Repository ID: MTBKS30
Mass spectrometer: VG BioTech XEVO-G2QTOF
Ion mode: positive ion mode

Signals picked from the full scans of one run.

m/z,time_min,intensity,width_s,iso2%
433.115,4.18,1.9e2,4,-
145.051,4.18,1.1e2,3,-
71.049,4.19,1.6e2,3,-
127.039,4.19,1.2e2,3,-
287.055,4.20,1.8e4,4,-
449.108,4.20,2.7e3,4,-
433.126,4.20,1.2e2,2,-
595.166,4.21,2.3e3,4,-
129.054,4.21,4.8e2,5,-
85.029,4.21,3.6e2,4,-
433.102,4.21,1.3e2,3,-
451.111,4.22,9.9e1,2,-
597.164,4.23,1.4e2,4,-
288.067,4.30,9.3e1,2,-
449.119,4.31,4.3e1,2,-
151.108,4.45,3.8e1,2,-
191.145,4.46,5.9e1,3,-
133.100,4.50,8.8e1,4,-
572.251,4.61,1.3e2,2,-
404.189,4.61,5.7e2,3,-
169.084,4.61,3.8e2,3,-
125.056,4.61,5.9e1,2,-
608.291,4.62,1.6e3,2,10
572.269,4.62,4.3e2,2,-
265.158,4.62,4.2e2,2,-
422.200,4.62,3.6e2,3,-
573.290,4.62,7.8e1,2,-
574.265,4.62,6.1e1,4,-
590.280,4.63,1.8e3,3,12
173.097,4.63,1.8e2,3,-
125.097,4.63,8.9e1,3,-
123.078,4.63,7.0e1,3,-
302.157,4.63,2.7e1,2,-
169.075,4.64,4.8e1,2,-
109.103,4.86,2.1e2,5,-
151.145,4.86,4.1e1,4,-
133.101,4.87,2.1e2,3,-
135.115,4.88,9.1e2,2,-
459.221,4.88,7.4e2,3,-
137.095,4.88,1.5e2,4,-
